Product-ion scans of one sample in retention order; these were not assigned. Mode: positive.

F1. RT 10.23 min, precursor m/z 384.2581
high, > 25 %: 384.259. mid, 5–25 %: 87.044,89.060,131.070,133.086,175.096,177.112,184.073,237.132,239.028,344.772.

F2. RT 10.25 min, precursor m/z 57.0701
high, > 25 %: 53.003.

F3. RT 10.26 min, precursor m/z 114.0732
high, > 25 %: 72.937,90.948,91.057. mid, 5–25 %: 72.081,73.047,108.958. low, ≤ 5 %: 79.021.

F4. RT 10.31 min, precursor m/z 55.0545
high, > 25 %: 53.039,55.055. mid, 5–25 %: 53.003. low, ≤ 5 %: 51.023.

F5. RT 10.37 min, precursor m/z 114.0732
high, > 25 %: 72.937,90.948,91.057. mid, 5–25 %: 72.081,73.047,108.958. low, ≤ 5 %: 71.029,93.037.

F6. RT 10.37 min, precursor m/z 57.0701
high, > 25 %: 53.003.

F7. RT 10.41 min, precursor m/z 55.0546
high, > 25 %: 53.039,55.055. mid, 5–25 %: 53.002. low, ≤ 5 %: 51.023.

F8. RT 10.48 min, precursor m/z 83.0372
high, > 25 %: 55.055,71.029,72.028,80.034. mid, 5–25 %: 58.998,59.999,60.022,77.008,81.033. low, ≤ 5 %: 56.050.

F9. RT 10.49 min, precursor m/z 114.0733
high, > 25 %: 72.937,90.948,91.057. mid, 5–25 %: 72.081,73.047,108.958. low, ≤ 5 %: 68.050,71.029,93.037.

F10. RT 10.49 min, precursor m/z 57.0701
high, > 25 %: 53.003.

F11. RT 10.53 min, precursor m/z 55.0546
high, > 25 %: 53.039,55.055. mid, 5–25 %: 53.003. low, ≤ 5 %: 51.023.

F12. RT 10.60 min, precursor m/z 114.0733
high, > 25 %: 72.937,90.948,91.057. mid, 5–25 %: 72.081,73.047,108.958. low, ≤ 5 %: 71.029,79.021,93.037.

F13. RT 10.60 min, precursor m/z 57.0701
high, > 25 %: 53.003.

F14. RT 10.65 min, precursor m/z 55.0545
high, > 25 %: 53.039,55.055. mid, 5–25 %: 53.003. low, ≤ 5 %: 51.023.

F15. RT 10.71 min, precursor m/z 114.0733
high, > 25 %: 72.937,90.948,91.057. mid, 5–25 %: 71.029,72.081,73.047,108.958. low, ≤ 5 %: 79.021,80.034,93.037,114.073.

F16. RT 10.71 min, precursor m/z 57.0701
high, > 25 %: 53.003.

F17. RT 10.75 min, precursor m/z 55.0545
high, > 25 %: 53.039,55.055. mid, 5–25 %: 53.003. low, ≤ 5 %: 51.023.

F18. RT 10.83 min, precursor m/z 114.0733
high, > 25 %: 72.937,90.948,91.057. mid, 5–25 %: 71.029,72.081,73.047,108.958. low, ≤ 5 %: 79.021,80.034,86.072,114.074.

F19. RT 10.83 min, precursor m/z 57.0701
high, > 25 %: 53.003.

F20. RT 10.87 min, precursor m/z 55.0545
high, > 25 %: 53.039,55.055. mid, 5–25 %: 53.003. low, ≤ 5 %: 51.023.

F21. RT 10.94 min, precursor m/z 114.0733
high, > 25 %: 72.937,90.948,91.057. mid, 5–25 %: 72.081,73.047,108.958. low, ≤ 5 %: 71.029,79.021,93.037,114.074.

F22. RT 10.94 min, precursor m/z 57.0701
high, > 25 %: 53.003.

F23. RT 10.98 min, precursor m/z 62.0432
high, > 25 %: 62.043. mid, 5–25 %: 59.521. low, ≤ 5 %: 56.965.

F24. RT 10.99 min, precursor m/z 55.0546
high, > 25 %: 53.039,55.055. mid, 5–25 %: 53.003. low, ≤ 5 %: 51.023.

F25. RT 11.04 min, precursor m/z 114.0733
high, > 25 %: 72.937,90.948,91.057. mid, 5–25 %: 72.081,73.047,108.958. low, ≤ 5 %: 71.029,79.021,80.034,93.036.

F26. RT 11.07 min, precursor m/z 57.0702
high, > 25 %: 53.003.

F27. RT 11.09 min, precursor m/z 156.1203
high, > 25 %: 72.937,105.073,113.964,114.965,133.104. mid, 5–25 %: 55.935,73.938,76.039,77.041,90.948,91.949,131.974,132.959,132.975,150.969.

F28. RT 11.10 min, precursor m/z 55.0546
high, > 25 %: 53.039,55.055. mid, 5–25 %: 53.003. low, ≤ 5 %: 51.023.

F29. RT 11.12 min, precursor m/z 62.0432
high, > 25 %: 62.043. mid, 5–25 %: 59.521. low, ≤ 5 %: 50.979,54.679,54.998,57.019.

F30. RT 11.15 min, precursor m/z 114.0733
high, > 25 %: 72.937,90.948,91.057. mid, 5–25 %: 71.029,72.081,73.047,108.958. low, ≤ 5 %: 68.050,69.070,79.021,80.034,86.060,86.071.

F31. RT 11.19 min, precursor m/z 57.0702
high, > 25 %: 53.003.

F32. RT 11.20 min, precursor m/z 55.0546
high, > 25 %: 53.039,55.055. mid, 5–25 %: 53.003. low, ≤ 5 %: 51.023.

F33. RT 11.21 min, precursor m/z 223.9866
high, > 25 %: 181.976,223.987. mid, 5–25 %: 145.010,156.997,199.044.

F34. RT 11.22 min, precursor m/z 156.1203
high, > 25 %: 105.073,113.964,114.966,133.105. mid, 5–25 %: 72.937,77.042,90.948,91.948,109.086,131.974,132.958,132.975,150.969.

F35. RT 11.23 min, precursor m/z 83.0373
high, > 25 %: 55.055,71.029,72.028,80.034. mid, 5–25 %: 58.998,60.958,69.027,81.033.

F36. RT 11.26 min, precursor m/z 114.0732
high, > 25 %: 72.937,90.948,91.057. mid, 5–25 %: 71.029,72.081,73.047,108.958. low, ≤ 5 %: 68.049,80.034,86.071.

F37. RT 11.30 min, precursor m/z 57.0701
high, > 25 %: 53.003.

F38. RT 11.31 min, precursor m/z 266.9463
high, > 25 %: 186.990. mid, 5–25 %: 231.101,233.882,235.051,252.872,266.944. low, ≤ 5 %: 53.902,81.070,106.955,208.887.

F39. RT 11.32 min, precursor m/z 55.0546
high, > 25 %: 53.039,55.055. mid, 5–25 %: 53.003. low, ≤ 5 %: 51.023,52.625.

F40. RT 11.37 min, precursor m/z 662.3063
high, > 25 %: 104.107,184.073. mid, 5–25 %: 662.307. low, ≤ 5 %: 86.096,258.110,644.292.

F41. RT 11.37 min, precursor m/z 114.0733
high, > 25 %: 72.937,90.948,91.057. mid, 5–25 %: 71.029,72.081,73.047,108.958. low, ≤ 5 %: 80.034,86.071,91.001.

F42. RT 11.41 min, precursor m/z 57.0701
high, > 25 %: 53.002.

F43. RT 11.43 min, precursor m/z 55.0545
high, > 25 %: 53.039,55.055. mid, 5–25 %: 53.003. low, ≤ 5 %: 51.023.

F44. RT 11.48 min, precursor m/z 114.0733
high, > 25 %: 72.937,90.948,91.057. mid, 5–25 %: 71.029,72.081,73.047,108.958. low, ≤ 5 %: 68.050,69.070,80.034,86.060,86.071,91.001.

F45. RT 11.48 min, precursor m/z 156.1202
high, > 25 %: 105.073,133.105. mid, 5–25 %: 63.961,72.937,73.938,77.042,90.947,106.078,113.964,114.966,116.885,123.084,131.974,132.959,132.977.

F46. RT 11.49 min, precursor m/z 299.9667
high, > 25 %: 156.011,299.967. mid, 5–25 %: 151.063,155.004,158.007,166.050,197.014,198.021. low, ≤ 5 %: 109.052,124.039,190.061,222.046,239.945.

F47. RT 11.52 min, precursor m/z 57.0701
high, > 25 %: 53.003.

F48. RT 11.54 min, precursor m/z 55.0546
high, > 25 %: 53.039,55.055. mid, 5–25 %: 53.003. low, ≤ 5 %: 51.023.

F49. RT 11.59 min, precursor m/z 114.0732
high, > 25 %: 72.937,90.948,91.057. mid, 5–25 %: 71.029,72.081,73.047,108.958. low, ≤ 5 %: 58.065,68.050,80.035,86.060,86.071,91.001.

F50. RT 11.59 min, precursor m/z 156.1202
high, > 25 %: 105.073,133.104. mid, 5–25 %: 72.937,73.937,77.042,90.948,91.861,101.035,108.958,113.964,114.965,131.974,132.976,136.115,150.969.

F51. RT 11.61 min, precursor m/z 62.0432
high, > 25 %: 62.043. mid, 5–25 %: 59.521. low, ≤ 5 %: 54.017,54.610,60.456.

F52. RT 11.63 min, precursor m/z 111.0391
high, > 25 %: 88.004,97.010. mid, 5–25 %: 70.065,106.015,109.028. low, ≤ 5 %: 55.054,56.965,57.935,69.070,78.999,83.049,83.061,86.018,102.956.

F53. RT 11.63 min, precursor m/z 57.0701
high, > 25 %: 53.003.

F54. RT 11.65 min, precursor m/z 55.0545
high, > 25 %: 53.039,55.055. mid, 5–25 %: 53.003. low, ≤ 5 %: 51.023.

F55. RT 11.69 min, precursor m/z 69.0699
high, > 25 %: 53.002.

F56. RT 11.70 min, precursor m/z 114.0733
high, > 25 %: 72.937,90.948,91.057. mid, 5–25 %: 71.029,72.081,73.047,80.034,108.958. low, ≤ 5 %: 68.049,86.060,86.071,91.001,93.037.

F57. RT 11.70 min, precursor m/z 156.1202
high, > 25 %: 105.073,133.104. mid, 5–25 %: 72.937,73.938,77.042,90.948,113.964,114.965,131.975,132.976,150.969. low, ≤ 5 %: 91.948,115.093,132.959.

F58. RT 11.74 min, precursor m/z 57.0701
high, > 25 %: 53.003.

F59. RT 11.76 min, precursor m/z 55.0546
high, > 25 %: 53.039,55.055. mid, 5–25 %: 53.003. low, ≤ 5 %: 51.023.

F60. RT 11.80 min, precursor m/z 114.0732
high, > 25 %: 72.937,90.948,91.057. mid, 5–25 %: 71.029,72.081,73.047,80.034,108.958. low, ≤ 5 %: 55.054,68.050,73.065,86.071,91.001.

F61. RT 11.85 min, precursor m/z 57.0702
high, > 25 %: 53.003.

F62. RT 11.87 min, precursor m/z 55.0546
high, > 25 %: 53.039,55.055. mid, 5–25 %: 53.003. low, ≤ 5 %: 51.023.

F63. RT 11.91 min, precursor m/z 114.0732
high, > 25 %: 72.937,90.948,91.057. mid, 5–25 %: 71.029,72.081,73.047,80.034,108.958. low, ≤ 5 %: 55.055,68.050,73.065,86.060,86.071,91.001,93.036.

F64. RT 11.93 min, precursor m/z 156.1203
high, > 25 %: 105.073,133.104. mid, 5–25 %: 72.937,77.042,90.947,92.079,93.036,113.964,114.967,131.974,132.977,150.969. low, ≤ 5 %: 66.045.

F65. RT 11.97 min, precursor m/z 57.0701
high, > 25 %: 53.002.

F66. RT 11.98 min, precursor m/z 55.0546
high, > 25 %: 53.039,55.055. mid, 5–25 %: 53.003. low, ≤ 5 %: 51.023.

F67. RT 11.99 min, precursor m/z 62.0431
high, > 25 %: 62.043. low, ≤ 5 %: 56.923,57.012,57.051.

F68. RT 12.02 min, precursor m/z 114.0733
high, > 25 %: 72.937,90.948,91.057. mid, 5–25 %: 71.029,72.081,73.047,80.034,108.958. low, ≤ 5 %: 55.055,68.050,69.070,86.060,86.071,91.001,92.082.

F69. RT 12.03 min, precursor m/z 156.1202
high, > 25 %: 105.073,133.105. mid, 5–25 %: 72.937,77.042,90.948,113.964,114.966,118.065,119.073,131.975,132.977,150.970. low, ≤ 5 %: 73.938,91.948,93.037.

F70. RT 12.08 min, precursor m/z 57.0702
high, > 25 %: 53.003.

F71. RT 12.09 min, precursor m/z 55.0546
high, > 25 %: 53.039,55.055. mid, 5–25 %: 53.003. low, ≤ 5 %: 51.023.

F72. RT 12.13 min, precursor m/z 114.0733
high, > 25 %: 72.937,90.948,91.057. mid, 5–25 %: 71.029,72.081,73.047,80.034,108.958. low, ≤ 5 %: 55.054,68.050,69.070,73.065,79.021,86.071,91.001.

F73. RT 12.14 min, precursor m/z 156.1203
high, > 25 %: 105.073,133.104. mid, 5–25 %: 72.937,77.042,90.948,113.964,114.966,131.975,132.976. low, ≤ 5 %: 70.908,93.036,108.958,147.117,154.032.

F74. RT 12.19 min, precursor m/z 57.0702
high, > 25 %: 53.003.

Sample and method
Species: Homo sapiens
Material: plasma
Method: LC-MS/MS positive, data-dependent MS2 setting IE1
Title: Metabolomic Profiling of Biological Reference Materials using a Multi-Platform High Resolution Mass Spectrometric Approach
